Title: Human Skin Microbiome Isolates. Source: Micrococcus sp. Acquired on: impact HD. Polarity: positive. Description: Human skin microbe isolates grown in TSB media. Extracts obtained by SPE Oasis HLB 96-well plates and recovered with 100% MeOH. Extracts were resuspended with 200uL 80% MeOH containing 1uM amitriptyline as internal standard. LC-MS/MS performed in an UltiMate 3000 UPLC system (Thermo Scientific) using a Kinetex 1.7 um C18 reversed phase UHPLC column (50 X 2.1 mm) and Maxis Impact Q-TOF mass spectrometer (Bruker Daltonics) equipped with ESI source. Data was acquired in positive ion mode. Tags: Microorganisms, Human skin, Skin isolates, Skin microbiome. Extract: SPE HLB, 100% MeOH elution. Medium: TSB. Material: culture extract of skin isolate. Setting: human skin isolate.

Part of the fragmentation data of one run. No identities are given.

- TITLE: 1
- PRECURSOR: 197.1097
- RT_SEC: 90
peak_mz | Rel. Int.
----- | -----
70.0319 | 0.50
72.0472 | 0.10
98.0305 | 0.20
98.9473 | 0.05
100.0469 | 0.12
107.0204 | 0.07
111.9991 | 0.05
124.0863 | 0.41
132.9322 | 0.08
137.0459 | 0.09
141.1149 | 0.08
150.9449 | 0.07
152.0834 | 0.07
153.0428 | 0.18
154.0506 | 1.00
155.0548 | 0.05
169.1120 | 0.18
197.1097 | 0.31
END

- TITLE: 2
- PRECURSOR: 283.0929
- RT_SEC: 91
peak_mz | Rel. Int.
----- | -----
70.0316 | 0.07
84.0513 | 0.05
98.9466 | 0.17
100.9635 | 0.06
110.0439 | 0.07
112.9656 | 0.07
115.0627 | 0.03
116.9591 | 0.04
120.0529 | 0.03
129.0774 | 0.04
130.9761 | 1.00
136.0505 | 0.04
148.9890 | 0.60
167.0021 | 0.31
185.0132 | 0.03
191.0037 | 0.40
192.0053 | 0.04
209.0156 | 0.23
END

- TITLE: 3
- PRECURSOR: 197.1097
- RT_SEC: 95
peak_mz | Rel. Int.
----- | -----
70.0315 | 0.41
72.0481 | 0.12
98.0306 | 0.23
98.9459 | 0.03
100.0469 | 0.08
107.0216 | 0.03
111.9990 | 0.05
124.0859 | 0.46
126.0537 | 0.05
137.0463 | 0.08
141.1141 | 0.16
152.0841 | 0.04
153.0435 | 0.17
154.0511 | 1.00
155.0569 | 0.08
169.1128 | 0.27
180.0822 | 0.06
197.1096 | 0.33
END

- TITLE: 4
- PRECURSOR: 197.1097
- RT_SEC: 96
peak_mz | Rel. Int.
----- | -----
70.0317 | 0.46
72.0475 | 0.14
98.0305 | 0.27
100.0472 | 0.13
111.9996 | 0.06
124.0862 | 0.51
126.0547 | 0.05
127.0606 | 0.04
132.9336 | 0.04
137.0475 | 0.06
141.1147 | 0.10
152.0840 | 0.04
153.0432 | 0.18
154.0509 | 1.00
155.0548 | 0.06
169.1121 | 0.30
180.0816 | 0.07
197.1089 | 0.36
END

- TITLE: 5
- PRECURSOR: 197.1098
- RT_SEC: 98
peak_mz | Rel. Int.
----- | -----
70.0316 | 0.40
72.0482 | 0.16
98.0308 | 0.24
98.9469 | 0.05
100.0465 | 0.09
107.0207 | 0.04
111.9995 | 0.04
124.0862 | 0.48
125.0452 | 0.04
126.0532 | 0.04
137.0461 | 0.07
141.1153 | 0.13
153.0427 | 0.21
154.0509 | 1.00
155.0560 | 0.07
169.1125 | 0.28
180.0814 | 0.06
197.1099 | 0.35
END

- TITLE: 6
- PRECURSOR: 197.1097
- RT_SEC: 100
peak_mz | Rel. Int.
----- | -----
70.0317 | 0.51
72.0482 | 0.13
98.0307 | 0.26
98.9468 | 0.04
100.0468 | 0.10
111.9996 | 0.07
124.0859 | 0.46
125.0445 | 0.04
126.0522 | 0.04
137.0466 | 0.07
141.1143 | 0.13
152.0837 | 0.06
153.0430 | 0.21
154.0509 | 1.00
155.0572 | 0.06
169.1126 | 0.35
180.0809 | 0.06
197.1096 | 0.35
END

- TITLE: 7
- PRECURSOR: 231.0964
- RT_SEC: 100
peak_mz | Rel. Int.
----- | -----
116.9860 | 0.07
122.9975 | 0.13
124.9925 | 0.17
129.0456 | 0.06
130.0396 | 0.30
134.9980 | 0.28
143.0493 | 0.31
144.0535 | 0.14
146.0374 | 0.10
154.0427 | 0.11
155.0067 | 0.07
156.0580 | 0.12
157.0639 | 0.08
158.0738 | 1.00
159.0786 | 0.09
161.0165 | 0.06
167.0514 | 0.08
168.0587 | 0.27
END

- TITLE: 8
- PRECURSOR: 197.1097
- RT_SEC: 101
peak_mz | Rel. Int.
----- | -----
70.0314 | 0.46
72.0476 | 0.11
98.0308 | 0.22
100.0470 | 0.12
111.9989 | 0.06
124.0857 | 0.47
125.0888 | 0.03
126.0534 | 0.05
127.0603 | 0.03
132.9345 | 0.05
137.0455 | 0.06
141.1145 | 0.12
153.0430 | 0.19
154.0508 | 1.00
155.0549 | 0.04
169.1120 | 0.30
180.0810 | 0.05
197.1089 | 0.35
END

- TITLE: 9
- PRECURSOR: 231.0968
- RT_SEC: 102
peak_mz | Rel. Int.
----- | -----
104.9834 | 0.06
116.9867 | 0.06
118.0374 | 0.09
122.9967 | 0.12
124.9935 | 0.14
130.0397 | 0.12
134.9986 | 0.13
136.9942 | 0.10
143.0494 | 0.59
144.0555 | 0.13
146.0367 | 0.12
154.0420 | 0.15
156.0570 | 0.14
157.0652 | 0.09
158.0738 | 1.00
159.0749 | 0.09
167.0513 | 0.09
168.0588 | 0.51
END

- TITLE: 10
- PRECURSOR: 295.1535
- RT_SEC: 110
peak_mz | Rel. Int.
----- | -----
84.0506 | 0.02
91.0240 | 0.23
110.0441 | 0.03
118.0395 | 0.03
119.0223 | 0.27
129.0763 | 0.02
130.0374 | 0.03
136.0510 | 1.00
137.0535 | 0.09
148.9890 | 0.03
175.0688 | 0.02
231.1003 | 0.05
261.1109 | 0.02
END

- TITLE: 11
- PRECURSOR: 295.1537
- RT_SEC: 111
peak_mz | Rel. Int.
----- | -----
86.0662 | 0.02
91.0243 | 0.19
98.9458 | 0.03
107.0211 | 0.03
118.0378 | 0.02
119.0230 | 0.19
136.0512 | 1.00
137.0547 | 0.06
END

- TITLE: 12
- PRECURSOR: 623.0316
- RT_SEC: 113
peak_mz | Rel. Int.
----- | -----
269.9237 | 0.05
289.9305 | 0.07
290.9153 | 0.05
331.9439 | 0.13
333.9393 | 0.05
351.9515 | 0.10
353.9464 | 0.05
393.9632 | 0.24
413.9717 | 0.14
415.9659 | 0.14
455.9823 | 0.21
457.9792 | 0.08
475.9898 | 0.24
477.9848 | 0.43
540.0037 | 1.00
541.0053 | 0.10
558.0157 | 0.35
623.0309 | 0.93
END

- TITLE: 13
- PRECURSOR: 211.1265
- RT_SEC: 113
peak_mz | Rel. Int.
----- | -----
70.0316 | 0.75
72.0110 | 0.09
86.0653 | 0.20
92.9903 | 0.20
98.0308 | 0.39
104.9837 | 0.10
112.0010 | 0.23
114.0639 | 0.42
122.9983 | 0.16
127.0598 | 0.11
134.9978 | 0.21
138.1032 | 0.79
148.9883 | 0.10
153.0431 | 0.13
154.0506 | 1.00
155.1328 | 0.10
183.1286 | 0.36
211.1266 | 0.80
END

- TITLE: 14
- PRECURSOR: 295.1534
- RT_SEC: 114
peak_mz | Rel. Int.
----- | -----
91.0236 | 0.21
118.0380 | 0.02
119.0221 | 0.16
136.0511 | 1.00
137.0537 | 0.06
231.0997 | 0.03
END

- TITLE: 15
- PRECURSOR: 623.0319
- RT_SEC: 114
peak_mz | Rel. Int.
----- | -----
287.9359 | 0.05
289.9305 | 0.07
290.9159 | 0.05
329.9480 | 0.05
331.9438 | 0.14
351.9502 | 0.10
393.9638 | 0.24
395.9593 | 0.06
413.9705 | 0.17
415.9666 | 0.15
455.9822 | 0.22
457.9784 | 0.07
475.9892 | 0.24
477.9857 | 0.40
540.0033 | 1.00
541.0071 | 0.08
558.0153 | 0.34
623.0320 | 0.85
END

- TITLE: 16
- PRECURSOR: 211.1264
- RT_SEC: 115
peak_mz | Rel. Int.
----- | -----
70.0316 | 0.78
86.0644 | 0.15
92.9909 | 0.16
98.0304 | 0.47
110.0330 | 0.17
114.0644 | 0.35
116.9866 | 0.17
122.9975 | 0.12
130.9751 | 0.14
134.9979 | 0.15
138.1033 | 0.77
148.9889 | 0.12
153.0437 | 0.19
154.0513 | 1.00
166.1015 | 0.13
183.1288 | 0.30
197.1131 | 0.13
211.1264 | 0.74
END

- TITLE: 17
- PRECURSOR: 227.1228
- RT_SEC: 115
peak_mz | Rel. Int.
----- | -----
86.0292 | 0.81
86.0659 | 0.22
114.0285 | 0.23
114.0639 | 0.53
122.9978 | 0.19
124.9930 | 0.30
125.0454 | 0.69
130.9751 | 0.18
134.9991 | 0.31
136.0874 | 0.48
136.9939 | 0.18
153.0793 | 0.28
153.1162 | 0.26
158.0729 | 0.19
170.0473 | 0.42
181.0772 | 0.39
199.1259 | 0.41
227.1225 | 1.00
END

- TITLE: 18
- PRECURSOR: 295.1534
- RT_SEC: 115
peak_mz | Rel. Int.
----- | -----
86.0661 | 0.02
91.0241 | 0.22
118.0380 | 0.03
119.0219 | 0.24
120.0263 | 0.02
121.0377 | 0.03
129.0775 | 0.02
130.9762 | 0.03
136.0510 | 1.00
137.0540 | 0.08
231.0983 | 0.03
END

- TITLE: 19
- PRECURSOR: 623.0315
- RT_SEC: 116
peak_mz | Rel. Int.
----- | -----
125.9660 | 0.04
269.9230 | 0.04
289.9308 | 0.07
331.9439 | 0.15
351.9504 | 0.09
353.9482 | 0.05
393.9631 | 0.23
395.9589 | 0.04
413.9698 | 0.14
415.9655 | 0.13
455.9820 | 0.21
457.9787 | 0.07
475.9901 | 0.22
477.9853 | 0.40
540.0035 | 1.00
541.0062 | 0.09
558.0145 | 0.33
623.0314 | 0.86
END

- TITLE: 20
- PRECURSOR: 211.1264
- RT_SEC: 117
peak_mz | Rel. Int.
----- | -----
70.0319 | 0.74
72.0112 | 0.15
86.0657 | 0.29
98.0316 | 0.49
98.9452 | 0.16
111.9996 | 0.12
114.0646 | 0.28
122.9964 | 0.31
127.0602 | 0.11
130.9769 | 0.11
134.9985 | 0.18
138.1045 | 0.82
153.0438 | 0.16
154.0504 | 1.00
155.0553 | 0.12
155.1317 | 0.15
183.1287 | 0.24
211.1261 | 0.58
END

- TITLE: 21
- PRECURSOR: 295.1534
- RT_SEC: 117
peak_mz | Rel. Int.
----- | -----
86.0643 | 0.02
91.0239 | 0.23
92.0269 | 0.03
107.0209 | 0.02
109.0358 | 0.02
118.0379 | 0.02
119.0229 | 0.19
130.0393 | 0.02
136.0509 | 1.00
137.0547 | 0.06
148.9900 | 0.03
231.0990 | 0.03
END

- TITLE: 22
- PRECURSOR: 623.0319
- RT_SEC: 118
peak_mz | Rel. Int.
----- | -----
269.9228 | 0.06
289.9308 | 0.08
290.9146 | 0.06
329.9478 | 0.05
331.9435 | 0.14
351.9517 | 0.09
353.9462 | 0.05
393.9633 | 0.26
413.9710 | 0.15
415.9660 | 0.15
455.9829 | 0.21
457.9791 | 0.06
475.9902 | 0.22
477.9857 | 0.38
540.0040 | 1.00
541.0054 | 0.10
558.0150 | 0.32
623.0315 | 0.88
END

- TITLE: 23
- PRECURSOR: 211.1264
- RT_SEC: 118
peak_mz | Rel. Int.
----- | -----
70.0315 | 0.58
72.0110 | 0.07
86.0653 | 0.15
98.0314 | 0.39
110.0334 | 0.08
114.0643 | 0.33
122.9971 | 0.15
130.9765 | 0.07
134.9988 | 0.13
138.1037 | 0.92
148.9891 | 0.08
153.0126 | 0.07
153.0425 | 0.20
154.0504 | 1.00
155.1313 | 0.12
183.1296 | 0.21
194.0961 | 0.09
211.1269 | 0.71
END

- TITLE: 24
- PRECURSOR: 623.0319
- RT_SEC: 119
peak_mz | Rel. Int.
----- | -----
269.9235 | 0.06
289.9310 | 0.09
329.9478 | 0.05
331.9438 | 0.14
333.9398 | 0.06
351.9510 | 0.12
393.9634 | 0.26
395.9595 | 0.05
413.9702 | 0.15
415.9666 | 0.14
455.9824 | 0.23
457.9779 | 0.07
475.9892 | 0.26
477.9853 | 0.42
540.0042 | 1.00
541.0065 | 0.09
558.0149 | 0.34
623.0319 | 0.87
END

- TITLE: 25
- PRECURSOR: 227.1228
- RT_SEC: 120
peak_mz | Rel. Int.
----- | -----
68.0152 | 0.14
72.0113 | 0.14
86.0291 | 0.73
86.0660 | 0.15
92.9906 | 0.23
114.0276 | 0.52
114.0646 | 0.41
116.9868 | 0.13
122.9979 | 0.15
124.9923 | 0.14
125.0458 | 0.42
130.9772 | 0.14
134.9991 | 0.20
136.0874 | 0.55
170.0475 | 0.35
181.0766 | 0.27
199.1245 | 0.34
227.1225 | 1.00
END

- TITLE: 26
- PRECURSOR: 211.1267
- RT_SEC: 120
peak_mz | Rel. Int.
----- | -----
70.0318 | 0.80
72.0109 | 0.13
86.0662 | 0.27
92.9911 | 0.11
98.0303 | 0.53
104.9842 | 0.14
114.0641 | 0.45
116.9845 | 0.12
122.9977 | 0.30
127.0605 | 0.10
134.9997 | 0.14
138.1039 | 1.00
139.1064 | 0.11
153.0424 | 0.16
154.0509 | 0.95
155.1315 | 0.17
183.1281 | 0.44
211.1260 | 0.73
END

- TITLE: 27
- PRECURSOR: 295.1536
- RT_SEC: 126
peak_mz | Rel. Int.
----- | -----
86.0656 | 0.03
91.0242 | 0.21
118.0386 | 0.04
119.0224 | 0.27
136.0509 | 1.00
137.0551 | 0.06
231.0945 | 0.02
END

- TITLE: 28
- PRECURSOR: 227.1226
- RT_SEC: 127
peak_mz | Rel. Int.
----- | -----
68.0156 | 0.19
86.0292 | 0.95
86.0653 | 0.33
92.9901 | 0.15
114.0278 | 0.49
114.0642 | 0.36
122.9975 | 0.19
125.0449 | 0.38
136.0864 | 0.41
137.0831 | 0.14
149.0840 | 0.15
153.0799 | 0.16
153.1155 | 0.37
163.1011 | 0.13
170.0471 | 0.44
181.0781 | 0.21
199.1245 | 0.32
227.1223 | 1.00
END

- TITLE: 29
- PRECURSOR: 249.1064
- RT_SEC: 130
peak_mz | Rel. Int.
----- | -----
70.0309 | 0.11
84.0494 | 0.06
91.0234 | 0.08
98.9463 | 0.30
100.9609 | 0.08
110.0448 | 0.11
112.9642 | 0.27
116.9581 | 0.09
118.9759 | 0.06
120.0563 | 0.06
124.9919 | 0.08
129.0776 | 0.06
130.9768 | 1.00
136.9953 | 0.08
148.9894 | 0.62
167.0019 | 0.39
191.0046 | 0.21
209.0422 | 0.09
END

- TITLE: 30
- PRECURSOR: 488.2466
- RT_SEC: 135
peak_mz | Rel. Int.
----- | -----
70.0317 | 0.24
86.0301 | 0.12
104.0246 | 0.15
120.0543 | 0.41
127.0592 | 0.16
129.0769 | 0.17
130.0249 | 0.16
143.0568 | 0.19
143.0952 | 0.17
147.0531 | 0.51
155.0583 | 0.19
183.1285 | 0.15
217.1167 | 0.37
244.1142 | 1.00
245.1144 | 0.24
341.1710 | 0.62
342.1738 | 0.30
488.2504 | 0.19
END
